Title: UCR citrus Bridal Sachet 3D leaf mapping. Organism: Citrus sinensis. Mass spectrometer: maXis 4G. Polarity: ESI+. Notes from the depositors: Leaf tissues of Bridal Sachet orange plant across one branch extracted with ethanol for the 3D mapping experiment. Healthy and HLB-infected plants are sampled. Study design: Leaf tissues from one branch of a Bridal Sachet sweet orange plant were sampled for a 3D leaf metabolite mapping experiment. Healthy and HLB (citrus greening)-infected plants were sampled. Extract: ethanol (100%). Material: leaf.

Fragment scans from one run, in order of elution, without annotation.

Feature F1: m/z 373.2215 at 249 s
m/z (Th): 91.0365 118.0771 142.0777 151.0717 167.0243 232.0691 253.0753 293.1115 322.0782 327.0656 333.1284 365.1581 371.2426 373.2206
I: 49 43 42 42 51 40 61 43 42 54 82 43 79 999

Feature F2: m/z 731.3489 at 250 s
m/z (Th): 189.1196 207.0615 214.0975 389.2354 397.1229 459.1790 468.1955 471.1874 479.6650 569.2888 607.3208 645.1810 729.3302 731.3490
I: 103 94 97 155 109 100 97 126 100 97 100 103 123 999

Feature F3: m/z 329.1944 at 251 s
m/z (Th): 149.0552 168.0024 187.0623 245.0508 246.0486 273.0361 274.0429 300.0920 301.0340 316.0289 316.0574 317.0653 327.2490 329.1963
I: 91 130 81 150 81 170 101 79 221 116 521 209 79 999

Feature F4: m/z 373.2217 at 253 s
m/z (Th): 191.0744 193.0457 211.0544 237.0911 244.0961 293.1327 313.2055 318.1176 325.1215 326.1321 333.1236 351.6576 371.2403 373.2209
I: 28 25 69 56 32 32 56 74 76 44 55 30 58 999

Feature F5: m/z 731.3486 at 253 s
m/z (Th): 161.0648 325.1299 369.1023 421.1365 522.2302 569.3016 570.2953 571.3058 608.7526 619.2642 633.2745 639.3192 729.3497 731.3469
I: 30 28 30 32 30 122 39 33 37 34 41 28 38 999

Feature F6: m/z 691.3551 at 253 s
m/z (Th): 177.1250 183.0667 197.1301 229.1377 269.1744 270.1752 275.2049 349.2474 367.2510 413.2156 431.2241 511.2943 512.3093 545.1282
I: 62 70 90 65 999 175 123 203 66 117 58 138 68 54

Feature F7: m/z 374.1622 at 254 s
m/z (Th): 150.0281 156.0337 177.0034 191.0735 192.0720 196.0356 211.0596 237.0866 244.0988 293.1285 313.1121 313.2007 325.1256 374.1642
I: 344 527 479 365 365 452 952 432 365 412 311 317 918 999

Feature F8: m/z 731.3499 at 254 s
m/z (Th): 203.0087 207.0666 244.1015 347.0962 368.2541 374.1623 421.1306 493.1558 569.2542 569.2889 618.2092 633.2365 663.2774 731.3456
I: 39 93 39 32 33 39 31 45 33 34 32 33 35 999

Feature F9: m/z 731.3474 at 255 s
m/z (Th): 85.0226 194.9865 201.0605 325.1082 375.1646 415.1480 465.9999 569.2890 570.2969 571.3156 592.2545 728.3853 729.3215 731.3467
I: 43 43 44 43 55 47 45 75 52 68 47 49 119 999

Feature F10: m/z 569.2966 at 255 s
m/z (Th): 85.0351 99.0384 155.1028 177.0533 235.1020 279.1596 307.1637 347.0564 532.0662 566.2719 567.1221 567.2330 567.2861 569.2963
I: 78 63 72 63 65 80 63 92 86 102 72 84 182 999

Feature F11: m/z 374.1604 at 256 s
m/z (Th): 158.9960 193.1233 196.0396 211.0607 237.0657 244.0970 252.0930 273.0993 293.1372 318.1157 325.1243 333.1220 365.1530 374.1637
I: 69 72 128 225 134 395 235 76 94 153 999 447 106 575

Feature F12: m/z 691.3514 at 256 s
m/z (Th): 83.0441 135.1136 145.0972 195.1355 269.1751 270.1813 349.2393 413.2232 414.2253 431.2245 511.2922 512.2986 575.2579 673.3479
I: 54 64 59 63 999 276 93 70 72 81 157 115 76 86

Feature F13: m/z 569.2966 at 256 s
m/z (Th): 93.0661 152.0777 230.1194 231.0455 238.0899 315.1053 369.2355 385.1917 411.4392 422.0855 468.7399 544.7863 567.2696 569.2973
I: 93 122 111 108 115 101 119 108 122 172 111 122 140 999

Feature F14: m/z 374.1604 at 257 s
m/z (Th): 177.0062 177.0528 209.0551 237.0921 244.0967 252.1001 293.1297 298.2055 311.0529 318.1178 325.1215 333.1206 372.2323 374.1620
I: 176 131 110 242 394 166 384 142 181 189 999 218 137 531

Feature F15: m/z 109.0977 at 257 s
m/z (Th): 87.0011 96.0061 98.5081 109.0974
I: 236 142 152 999

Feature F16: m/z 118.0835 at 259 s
m/z (Th): 91.0409 98.0168 100.0240 118.0846
I: 105 139 105 999

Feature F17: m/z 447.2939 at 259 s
m/z (Th): 445.2794 447.2963
I: 724 999

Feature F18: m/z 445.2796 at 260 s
m/z (Th): 121.0994 190.0321 216.0481 260.0917 346.0642 354.1607 355.1523 364.0751 377.1085 400.0740 425.3134 438.7157 443.2498 445.2793
I: 10 10 9 9 14 9 8 8 8 8 15 8 11 999

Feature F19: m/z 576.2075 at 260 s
m/z (Th): 137.0580 259.0468 260.1503 274.0375 284.0585 301.0452 302.0690 316.0839 317.0864 318.0952 361.1010 415.1647 478.1349 479.1441
I: 165 270 144 126 151 169 862 999 521 212 133 155 686 331

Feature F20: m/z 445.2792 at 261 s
m/z (Th): 191.1141 237.1587 259.1782 267.0548 346.0612 355.0575 374.4619 393.1409 426.3211 437.1532 442.3317 443.2644 443.3277 445.2796
I: 5 6 6 6 13 11 6 7 9 6 8 17 6 999

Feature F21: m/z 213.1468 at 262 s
m/z (Th): 89.0681 111.0405 119.0835 131.9197 135.1197 167.0169 174.9904 213.1453
I: 80 83 59 90 76 87 55 999

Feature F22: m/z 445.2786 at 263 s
m/z (Th): 118.0927 149.0586 152.9999 177.0522 195.1124 210.1260 354.1362 395.1542 419.1183 426.2784 443.2685 445.2783
I: 7 5 5 5 10 6 5 5 5 5 9 999

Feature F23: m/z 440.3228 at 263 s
m/z (Th): 115.0714 117.0890 137.0486 138.9655 173.1212 175.1322 231.1580 233.1657 267.0575 290.2004 347.2366 397.0945 398.0951 440.3198
I: 504 672 204 150 223 826 191 277 159 191 154 999 250 513

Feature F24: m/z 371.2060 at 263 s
m/z (Th): 135.1183 178.0565 180.0837 238.1355 271.0625 286.0798 311.1869 314.0794 325.1057 342.0800 351.1444 359.0766 360.0771 371.2051
I: 65 77 61 71 126 212 180 360 69 195 65 82 94 999

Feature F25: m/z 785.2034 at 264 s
m/z (Th): 127.0368 145.0505 205.0462 335.2136 367.0996 381.0642 382.0668 396.0761 398.0892 411.1063 412.1086 413.1109 660.3885 721.2565
I: 94 100 91 94 94 302 103 127 87 999 217 130 112 106

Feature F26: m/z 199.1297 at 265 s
m/z (Th): 81.0264 99.0387 111.0350 118.9421 135.1128 139.0723 141.0840 141.9586 155.0682 160.0729 167.0287 174.9803 181.1551 199.1279
I: 999 90 443 63 55 523 60 55 74 71 82 140 74 274

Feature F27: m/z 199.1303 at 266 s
m/z (Th): 81.0048 81.0263 109.0955 111.0383 130.0520 139.0703 143.1056 164.1586 168.0798 169.0827 176.0018 187.0872 196.9952 199.1319
I: 64 999 72 230 44 569 50 49 52 92 62 44 49 226

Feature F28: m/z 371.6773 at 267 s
m/z (Th): 315.0875 327.6530 335.6682 340.6559 341.1636 343.0820 344.0838 349.6647 350.1700 357.1007 358.1078 362.6729 363.1764 371.6774
I: 70 151 51 95 56 337 56 343 50 88 44 60 43 999

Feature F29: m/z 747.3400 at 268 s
m/z (Th): 201.0378 250.1947 343.0879 349.2282 358.1015 363.0917 365.1061 373.1288 374.1349 548.2344 619.2654 661.2642 662.2823 747.3367
I: 124 70 186 71 78 157 136 836 113 70 178 228 127 999

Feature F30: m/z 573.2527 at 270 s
m/z (Th): 179.0765 323.1289 343.1386 344.1311 372.1714 386.0708 501.2308 515.0577 520.1757 526.4959 570.0662 570.3107 571.2580 573.2540
I: 22 16 30 16 17 17 17 13 20 18 16 34 13 999

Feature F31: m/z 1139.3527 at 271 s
m/z (Th): 365.0619 395.1129 396.1161 397.1250 767.2308 768.2344 769.2397
I: 33 999 218 41 312 160 47

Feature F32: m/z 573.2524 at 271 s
m/z (Th): 178.1293 183.0983 325.2312 330.0982 347.9563 364.1978 381.3033 429.2042 501.2267 526.5082 532.5314 570.3007 571.2341 573.2532
I: 26 27 38 29 31 31 36 28 32 65 30 47 30 999

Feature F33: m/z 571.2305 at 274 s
m/z (Th): 117.0671 127.0359 131.0828 147.0535 159.1156 160.1179 177.1273 305.1653 323.1758 324.1785 389.1608 527.2344 569.2925 571.2297
I: 83 22 16 30 234 42 43 24 235 56 18 14 61 999

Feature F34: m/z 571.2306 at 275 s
m/z (Th): 91.0529 117.0665 127.0394 147.0533 159.1165 160.1178 177.1258 305.1672 323.1776 324.1796 371.1455 526.5050 569.2958 571.2297
I: 15 77 30 30 224 39 73 47 237 67 19 18 348 999

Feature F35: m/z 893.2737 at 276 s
m/z (Th): 85.0245 97.0236 103.0357 109.0242 127.0351 145.0465 271.0795 289.0888 345.0630 346.0688 347.0680 433.1373 443.1348 444.1339
I: 279 196 140 120 298 156 153 102 826 904 126 95 999 295

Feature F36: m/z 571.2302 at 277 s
m/z (Th): 159.1147 177.1292 201.1362 213.0311 267.1424 323.1762 346.1479 471.2225 472.2511 479.2618 527.0080 528.1840 569.2936 571.2289
I: 193 55 40 29 28 120 28 35 29 68 50 29 658 999

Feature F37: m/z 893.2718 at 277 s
m/z (Th): 85.0260 97.0264 127.0360 145.0439 187.0616 289.0884 317.0616 317.0802 345.0600 346.0723 347.0508 347.0777 443.1356 444.1354
I: 176 165 586 169 217 148 110 110 641 365 136 114 999 460

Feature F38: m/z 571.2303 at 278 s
m/z (Th): 98.9793 111.1120 147.0546 159.1109 178.1218 324.1819 325.1762 327.1639 372.1632 408.6635 526.9847 569.2414 569.2959 571.2275
I: 74 79 72 212 100 143 95 92 95 82 82 79 874 999

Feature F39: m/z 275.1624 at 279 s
m/z (Th): 99.9856 107.0830 165.0458 167.0186 183.0683 188.9792 193.0770 193.1193 204.0957 219.0204 229.9879 231.1375 248.0100 275.1659
I: 43 49 43 45 41 41 55 59 59 45 47 51 53 999

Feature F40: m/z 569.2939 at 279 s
m/z (Th): 127.0410 159.1132 177.1285 202.1130 271.1788 275.1582 293.0677 323.1674 340.1568 415.1678 457.2117 525.4951 567.2917 569.2939
I: 34 39 36 28 30 34 33 80 28 31 56 37 48 999

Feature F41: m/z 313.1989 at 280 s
m/z (Th): 98.9735 149.0575 151.0607 151.0771 182.1191 237.0289 248.1059 265.0924 279.8511 294.2671 297.1459 311.1862 311.2647 313.2003
I: 35 30 32 42 51 27 32 26 24 34 22 31 26 999

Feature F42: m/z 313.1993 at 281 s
m/z (Th): 125.0973 131.0480 149.0616 149.0940 165.0422 166.9936 174.0421 180.0042 183.1250 271.1461 301.0940 311.1019 311.2018 313.1988
I: 17 63 37 45 17 17 25 18 16 28 16 23 38 999

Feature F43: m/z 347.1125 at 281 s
m/z (Th): 114.9658 137.0575 164.0098 177.0515 178.0644 182.0183 197.0463 198.0458 202.1067 209.0542 227.0249 260.1397 274.9542 347.1164
I: 72 69 83 69 91 250 754 124 91 72 72 83 116 999

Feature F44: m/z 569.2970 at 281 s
m/z (Th): 131.0853 149.0065 173.0173 231.0339 274.1103 384.1454 439.0540 489.2231 496.2271 502.9806 510.1845 526.5031 541.8159 569.3012
I: 176 141 123 150 163 132 154 132 224 220 136 211 128 999

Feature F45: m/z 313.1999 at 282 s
m/z (Th): 131.0509 145.1006 178.1654 182.1224 193.0469 224.0839 254.0635 265.0256 293.1279 293.1869 295.2234 307.2610 310.1773 313.2015
I: 36 23 16 20 18 19 17 18 19 16 18 19 23 999

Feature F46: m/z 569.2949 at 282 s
m/z (Th): 79.0507 221.0081 241.1566 305.1215 323.1761 336.9634 412.1165 413.1578 435.1459 526.5026 527.0010 566.2735 567.2869 569.2963
I: 50 60 44 47 75 44 47 67 53 51 45 56 62 999

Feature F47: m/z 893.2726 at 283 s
m/z (Th): 103.0418 127.0324 145.0456 207.0673 289.0920 313.0313 317.0729 345.0629 346.0682 347.0628 443.1360 444.1399 615.2948 795.2021
I: 165 200 177 125 162 113 130 333 628 96 999 498 101 101

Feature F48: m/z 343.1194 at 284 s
m/z (Th): 163.0770 206.0762 257.0701 257.0914 270.0875 283.0587 295.1521 297.0689 299.0919 314.0872 327.0903 328.0937 341.1974 343.1191
I: 72 36 46 42 54 65 45 38 175 51 207 300 93 999

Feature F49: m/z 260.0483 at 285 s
m/z (Th): 167.0253 169.0339 186.0284 187.0247 195.0321 196.0342 223.0626 224.0699 225.0413 226.0424 227.0235 227.0412 243.0012 260.0499
I: 214 161 367 132 514 121 341 323 999 405 155 218 140 613

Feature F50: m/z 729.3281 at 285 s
m/z (Th): 109.0259 150.1311 211.7751 220.1012 291.1961 315.0086 345.1030 366.2366 376.2498 567.2963 661.2298 673.4452 727.3422 729.3333
I: 42 33 41 33 43 35 60 40 35 84 40 40 42 999

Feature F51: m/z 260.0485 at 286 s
m/z (Th): 149.0104 158.0233 167.0293 186.0277 187.0297 195.0335 223.0611 224.0673 225.0448 226.0472 227.0334 228.0233 243.0010 260.0467
I: 130 343 284 640 158 907 427 517 957 537 371 114 151 999

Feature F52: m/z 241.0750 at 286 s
m/z (Th): 99.0400 111.1133 190.9978 207.0306 209.0076 223.0631 223.1667 224.0633 225.0439 226.0458 227.0276 228.0194
I: 31 33 56 37 34 512 31 84 999 263 172 39

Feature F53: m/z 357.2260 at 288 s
m/z (Th): 95.0801 125.0531 162.0755 169.0127 198.0084 214.0808 280.0657 311.0581 322.0915 325.1292 329.0682 330.0739 344.0921 357.2288
I: 45 43 53 85 55 56 45 73 46 53 434 76 139 999

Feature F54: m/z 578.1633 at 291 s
m/z (Th): 294.0336 351.9914 357.0667 371.0672 371.3079 373.1343 377.0907 379.0879 380.0593 386.0838 394.0978 395.0941 401.1454 578.1630
I: 33 31 40 220 32 36 42 38 58 202 42 89 33 999

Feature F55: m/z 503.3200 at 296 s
m/z (Th): 166.0892 205.0324 219.1637 245.0519 282.9758 370.0163 375.0124 385.1073 397.1292 436.6819 457.1827 483.3620 501.3066 503.3206
I: 22 15 23 16 17 15 17 16 15 19 17 24 52 999

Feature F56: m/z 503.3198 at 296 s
m/z (Th): 109.0257 176.1442 221.0181 313.1256 321.1449 367.0953 371.2386 374.1557 408.9709 418.1652 483.3620 501.1661 501.2951 503.3187
I: 10 8 9 9 10 9 9 12 9 9 11 9 16 999

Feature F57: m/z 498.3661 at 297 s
m/z (Th): 115.0752 117.0899 175.1297 231.1669 233.1775 251.1704 291.2110 329.0726 376.1306 426.2014 428.1488 483.3592 496.7297 498.3713
I: 190 380 289 136 459 122 129 122 119 136 109 116 122 999

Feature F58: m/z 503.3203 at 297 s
m/z (Th): 91.0311 174.0721 225.0385 274.1036 315.1909 337.1380 352.2055 365.1536 397.0371 460.7055 490.1880 500.3741 501.3040 503.3199
I: 11 7 7 7 11 11 9 9 9 8 8 7 13 999

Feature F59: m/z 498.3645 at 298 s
m/z (Th): 99.0761 109.0273 115.0710 117.0867 126.0948 175.1327 198.8969 289.1994 319.0445 347.2389 395.0883 454.0919 463.3447 498.3676
I: 184 271 256 999 169 225 159 159 159 195 169 179 236 942

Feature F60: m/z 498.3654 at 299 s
m/z (Th): 115.0715 117.0876 173.1178 175.1344 191.1308 217.1403 233.1727 289.2020 297.0943 401.2497 420.1038 434.0988 435.0977 498.3649
I: 254 348 121 224 106 94 442 124 94 91 97 103 88 999

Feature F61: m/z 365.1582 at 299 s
m/z (Th): 105.0691 149.0784 161.0084 168.1112 197.0101 231.0149 253.1175 297.0590 299.1242 321.0380 332.1485 343.1477 357.1583 365.1539
I: 123 136 189 181 177 144 132 123 222 132 127 144 999 625

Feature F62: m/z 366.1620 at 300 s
m/z (Th): 81.0660 107.0807 185.1111 189.0092 276.1654 277.2254 293.0583 313.9695 321.0555 324.1368 336.1327 357.1596 357.6553 358.1663
I: 119 119 107 114 104 165 142 104 119 132 147 999 163 109

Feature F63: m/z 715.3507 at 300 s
m/z (Th): 174.0369 235.0811 340.3893 493.1551 494.1557 553.3016 554.3161 631.2221 712.3326 712.3881 713.1990 713.3376 713.4538 715.3541
I: 29 37 31 58 39 133 57 28 47 41 30 104 43 999

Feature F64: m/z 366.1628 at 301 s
m/z (Th): 97.0614 133.1278 158.9943 182.0406 191.0736 228.0518 259.2037 270.9558 275.2038 277.2188 322.0868 339.0662 357.1552 357.6611
I: 117 85 110 85 82 142 169 89 119 249 89 80 999 311

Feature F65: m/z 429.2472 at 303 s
m/z (Th): 149.1318 229.1421 269.1725 277.1235 299.1273 315.0390 332.0976 365.1382 365.6515 369.8901 391.2034 427.1365 427.2763 429.2476
I: 60 29 31 34 48 35 40 38 42 35 37 72 55 999

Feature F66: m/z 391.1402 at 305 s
m/z (Th): 151.0738 152.0767 171.0981 223.0284 245.0754 253.0713 254.0733 255.0831 269.0536 313.1600 360.0797 389.1235 389.2078 391.1433
I: 241 120 157 154 184 999 324 104 110 157 130 267 150 752

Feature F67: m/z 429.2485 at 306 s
m/z (Th): 89.0555 101.0575 155.1006 195.0156 245.0818 274.9016 323.0208 340.0401 343.0087 369.2311 378.9942 427.1318 427.2680 429.2457
I: 66 57 66 57 59 70 74 53 51 83 62 117 140 999

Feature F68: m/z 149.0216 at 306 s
m/z (Th): 117.0146 149.0212
I: 62 999

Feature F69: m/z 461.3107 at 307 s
m/z (Th): 149.0271 183.1174 229.1034 237.1201 283.0811 342.1097 345.0987 363.0540 403.1299 416.1864 418.1437 436.1183 459.2867 461.3101
I: 26 23 28 17 17 20 20 29 19 21 25 24 113 999

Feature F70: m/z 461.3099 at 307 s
m/z (Th): 116.9668 117.0884 173.0992 209.0238 243.9050 283.0288 337.0964 365.1585 367.1530 391.9132 394.1799 407.6764 459.3021 461.3110
I: 26 50 36 31 25 26 34 30 30 24 33 38 67 999

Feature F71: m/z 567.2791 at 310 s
m/z (Th): 89.0580 185.0401 296.0689 305.2409 325.6555 358.1651 363.0603 364.4340 367.0988 412.1951 480.0057 520.1796 534.4904 567.2780
I: 130 150 104 94 94 130 120 107 117 120 117 130 117 999

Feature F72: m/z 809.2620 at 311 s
m/z (Th): 163.0714 165.0498 209.1248 211.0639 300.0725 312.1088 340.0914 357.1025 364.1178 373.1297 374.1005 374.1318 403.1422 809.2715
I: 135 87 58 80 66 58 65 123 61 999 71 218 124 77

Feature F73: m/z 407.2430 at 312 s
m/z (Th): 211.1592 226.0435 231.0438 241.0663 281.1127 315.0700 317.0584 332.1313 357.0710 359.1877 396.1740 405.1628 405.2572 407.2431
I: 92 89 110 89 98 98 92 125 89 110 89 214 104 999

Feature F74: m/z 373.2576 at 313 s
m/z (Th): 197.0144 285.0459 302.0429 314.0738 317.0696 327.0511 330.0405 342.0745 343.0894 345.0610 346.0706 360.0890 361.0857 373.2585
I: 58 49 73 76 89 239 64 108 57 611 62 125 64 999

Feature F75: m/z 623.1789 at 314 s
m/z (Th): 233.0412 320.0426 386.0516 392.0729 400.0813 401.0730 402.0746 407.0860 409.0873 410.0845 416.0933 425.1210 615.6771 623.1779
I: 39 54 47 54 40 499 104 49 185 34 191 74 42 999

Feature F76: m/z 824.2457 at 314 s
m/z (Th): 395.0749 396.0790 401.0717 410.0976 425.1223 426.1259 623.1791 623.6797
I: 215 39 51 113 999 158 71 61

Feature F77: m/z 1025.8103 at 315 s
m/z (Th): 401.0719 409.0851 416.0940 424.1075 425.1219 431.1253 608.1565 608.6599 609.1560 616.1693 623.1805 623.6821 624.1882 624.6833
I: 439 62 223 146 131 71 242 207 49 60 999 632 250 78

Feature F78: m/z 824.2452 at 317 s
m/z (Th): 395.0735 396.0759 410.0965 425.1214 426.1254
I: 189 40 83 999 191

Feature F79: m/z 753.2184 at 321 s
m/z (Th): 151.0761 236.0773 316.1140 335.0505 349.2053 350.0807 365.0995 366.1038 367.1092 407.2386 411.1147 412.1150 422.0176 522.0107
I: 67 65 58 73 58 94 999 187 94 65 261 74 58 60

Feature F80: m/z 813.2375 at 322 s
m/z (Th): 169.0869 365.1127 395.0713 407.2427 408.2482 409.1625 410.1053 411.1080 412.1078 425.1224 426.1231 535.2850 737.3882 811.3994
I: 80 78 179 222 108 82 105 236 108 999 335 92 78 87

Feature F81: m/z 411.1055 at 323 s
m/z (Th): 98.9740 169.0192 185.9933 190.9559 213.0402 226.0672 273.1345 295.0952 303.3596 381.0489 390.1064 409.1729 409.2478 411.1094
I: 75 63 50 52 50 52 52 52 57 69 61 91 224 999

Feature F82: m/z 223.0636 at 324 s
m/z (Th): 113.9645 142.9259 155.0239 161.0455 169.0993 171.0115 171.0373 177.1650 191.0030 192.0018 198.9838 209.0287 210.0138 211.0116
I: 540 756 810 729 837 540 621 729 405 702 729 351 513 999

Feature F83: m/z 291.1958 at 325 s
m/z (Th): 107.0821 136.0807 149.0959 154.0739 157.0981 171.1121 193.1225 217.1456 242.2484 243.2660 273.1873 275.1988 275.2274 291.1987
I: 337 118 157 137 145 145 129 157 306 149 125 509 168 999

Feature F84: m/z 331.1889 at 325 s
m/z (Th): 117.9949 166.0784 180.1511 187.0106 190.1216 195.0168 219.0421 220.8436 257.0375 263.1042 277.2019 279.2195 307.0978 329.1789
I: 538 820 692 692 589 666 743 717 666 999 564 538 589 564

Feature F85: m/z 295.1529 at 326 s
m/z (Th): 93.0609 107.0511 142.0252 143.0238 147.0574 165.0889 171.1004 178.0605 187.1404 189.1158 207.1442 209.1184 275.2014 295.1510
I: 97 101 130 97 94 94 97 91 104 88 97 123 188 999

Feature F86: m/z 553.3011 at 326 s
m/z (Th): 132.0779 227.1260 228.9091 263.1362 269.2004 305.1642 373.1383 407.2168 459.0859 501.7065 527.9952 541.5378 551.2749 553.2979
I: 70 58 66 66 66 58 54 58 60 70 62 90 617 999

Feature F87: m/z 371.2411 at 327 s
m/z (Th): 93.0669 202.1093 217.1021 315.1451 317.1172 326.1418 327.0983 343.0845 344.0835 352.2943 357.0603 357.0926 369.2144 371.2416
I: 42 63 39 38 41 45 45 105 39 51 45 65 42 999

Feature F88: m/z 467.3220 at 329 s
m/z (Th): 101.0566 117.0930 175.1328 217.1404 257.1712 274.1445 275.1842 281.1041 301.1472 329.1226 330.0906 372.9475 401.1646 418.3567
I: 999 289 272 145 119 174 153 149 115 119 136 128 140 221

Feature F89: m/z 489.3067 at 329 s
m/z (Th): 99.0801 221.1405 349.1825 354.9708 355.1596 358.2577 398.0839 430.2836 469.1482 470.2325 472.1510 473.2975 487.2642 489.3071
I: 37 35 29 29 29 47 32 33 32 39 30 40 30 999

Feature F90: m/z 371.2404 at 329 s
m/z (Th): 81.0276 131.0702 244.0869 277.2083 279.1188 283.9141 299.0356 315.0941 343.0825 351.0210 355.1955 356.1140 358.1005 371.2436
I: 38 36 60 41 36 47 31 36 43 31 41 43 31 999

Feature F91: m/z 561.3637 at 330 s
m/z (Th): 89.0559 147.0672 165.0972 173.0394 208.1466 401.2123 428.2790 455.1317 475.7169 480.2421 517.1952 532.0378 559.3529 561.3610
I: 17 20 19 19 23 20 25 19 18 18 21 18 70 999
